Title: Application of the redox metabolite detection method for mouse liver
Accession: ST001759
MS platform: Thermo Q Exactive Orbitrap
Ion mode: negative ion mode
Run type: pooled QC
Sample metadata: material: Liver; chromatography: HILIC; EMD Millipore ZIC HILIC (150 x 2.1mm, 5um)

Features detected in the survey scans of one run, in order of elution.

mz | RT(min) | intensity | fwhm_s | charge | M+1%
142.051 | 8.33 | 1.7e4 | 8 | - | -
211.145 | 8.33 | 1.7e4 | 21 | - | -
260.929 | 8.33 | 1.6e4 | 11 | - | -
159.030 | 8.33 | 1.6e4 | 6 | - | -
96.977 | 8.36 | 1.0e5 | 11 | - | -
236.005 | 8.36 | 1.0e5 | 38 | - | -
328.880 | 8.36 | 6.1e4 | 14 | - | -
83.014 | 8.36 | 3.7e4 | 53 | - | -
74.994 | 8.36 | 3.4e4 | 38 | - | -
310.878 | 8.36 | 2.5e4 | 20 | - | -
256.890 | 8.36 | 2.3e4 | 5 | - | -
153.056 | 8.36 | 2.2e4 | 9 | - | -
138.942 | 8.36 | 2.2e4 | 21 | - | -
207.103 | 8.36 | 2.1e4 | 17 | - | -
166.958 | 8.36 | 1.9e4 | 30 | - | -
121.066 | 8.36 | 1.9e4 | 12 | - | -
197.118 | 8.36 | 1.8e4 | 6 | - | -
139.015 | 8.36 | 1.8e4 | 14 | - | -
225.150 | 8.36 | 1.7e4 | 6 | - | -
152.981 | 8.36 | 1.6e4 | 11 | - | -
111.009 | 8.38 | 1.4e5 | 21 | - | -
320.092 | 8.38 | 5.2e4 | 13 | - | -
220.936 | 8.38 | 2.9e4 | 20 | - | -
213.150 | 8.38 | 2.0e4 | 24 | - | -
119.050 | 8.38 | 1.8e4 | 17 | - | -
134.973 | 8.38 | 1.8e4 | 23 | - | -
123.045 | 8.41 | 1.8e4 | 15 | - | -
288.887 | 8.41 | 1.6e4 | 6 | - | -
83.014 | 8.44 | 4.8e4 | 6 | - | -
93.018 | 8.44 | 2.5e4 | 50 | - | -
162.093 | 8.44 | 2.3e4 | 20 | - | -
139.077 | 8.44 | 2.3e4 | 24 | - | -
102.020 | 8.44 | 2.0e4 | 20 | - | -
112.999 | 8.44 | 2.0e4 | 12 | - | -
140.035 | 8.44 | 1.7e4 | 11 | - | -
457.175 | 8.44 | 1.6e4 | 3 | - | -
125.900 | 8.46 | 3.0e4 | 15 | - | -
376.137 | 8.46 | 2.6e4 | 14 | - | -
130.051 | 8.46 | 2.2e4 | 15 | - | -
168.013 | 8.46 | 2.0e4 | 14 | - | -
259.984 | 8.46 | 1.8e4 | 3 | - | -
183.139 | 8.46 | 1.7e4 | 9 | - | -
162.983 | 8.46 | 1.6e4 | 21 | - | -
154.015 | 8.49 | 3.4e4 | 60 | - | -
192.103 | 8.49 | 2.5e4 | 20 | - | -
181.087 | 8.49 | 2.4e4 | 14 | - | -
116.035 | 8.49 | 1.9e4 | 20 | - | -
206.031 | 8.51 | 3.7e4 | 33 | - | -
218.950 | 8.51 | 3.4e4 | 23 | - | -
93.001 | 8.51 | 3.2e4 | 60 | - | -
169.098 | 8.51 | 2.8e4 | 26 | - | -
146.961 | 8.51 | 2.6e4 | 8 | - | -
167.108 | 8.51 | 1.6e4 | 6 | - | -
83.014 | 8.54 | 5.7e4 | 6 | - | -
114.020 | 8.54 | 2.6e4 | 48 | - | -
170.997 | 8.54 | 2.4e4 | 11 | - | -
149.010 | 8.54 | 2.2e4 | 17 | - | -
189.004 | 8.54 | 2.2e4 | 14 | - | -
152.989 | 8.54 | 1.9e4 | 14 | - | -
174.013 | 8.54 | 1.8e4 | 23 | - | -
172.106 | 8.54 | 1.7e4 | 8 | - | -
365.037 | 8.54 | 1.6e4 | 6 | - | -
90.934 | 8.54 | 1.6e4 | 8 | - | -
111.009 | 8.56 | 1.4e5 | 9 | - | -
163.077 | 8.56 | 2.8e4 | 44 | - | -
199.134 | 8.56 | 2.6e4 | 20 | - | -
137.987 | 8.56 | 2.1e4 | 8 | - | -
123.056 | 8.56 | 2.0e4 | 14 | - | -
242.176 | 8.56 | 1.6e4 | 17 | - | -
347.026 | 8.59 | 5.9e4 | 33 | - | -
141.980 | 8.59 | 4.6e4 | 18 | - | -
308.099 | 8.59 | 4.3e4 | 15 | - | -
211.134 | 8.59 | 3.6e4 | 6 | - | -
84.991 | 8.59 | 3.3e4 | 35 | - | -
213.143 | 8.59 | 3.2e4 | 75 | - | -
186.115 | 8.59 | 2.1e4 | 17 | - | -
364.991 | 8.59 | 1.7e4 | 6 | - | -
257.981 | 8.61 | 7.3e4 | 13 | - | -
306.985 | 8.61 | 5.9e4 | 4 | - | -
309.174 | 8.61 | 2.8e4 | 12 | - | -
217.033 | 8.61 | 1.1e5 | 17 | - | -
174.956 | 8.61 | 3.0e4 | 24 | - | -
257.026 | 8.61 | 3.0e4 | 9 | - | -
198.059 | 8.61 | 2.5e4 | 14 | - | -
127.002 | 8.61 | 2.3e4 | 24 | - | -
252.925 | 8.61 | 2.3e4 | 6 | - | -
167.072 | 8.61 | 2.2e4 | 8 | - | -
251.009 | 8.61 | 2.0e4 | 7 | - | -
429.152 | 8.61 | 2.0e4 | 19 | - | -
221.118 | 8.61 | 1.9e4 | 5 | - | -
127.004 | 8.61 | 1.7e4 | 9 | - | -
238.128 | 8.61 | 1.7e4 | 23 | - | -
149.097 | 8.64 | 4.6e4 | 296 | - | -
280.029 | 8.64 | 3.5e4 | 12 | - | -
146.961 | 8.64 | 3.2e4 | 23 | - | -
121.041 | 8.64 | 3.0e4 | 157 | - | -
323.079 | 8.64 | 2.6e4 | 13 | - | -
86.025 | 8.64 | 2.0e4 | 6 | - | -
236.105 | 8.64 | 1.9e4 | 3 | - | -
490.874 | 8.64 | 1.8e4 | 14 | - | -
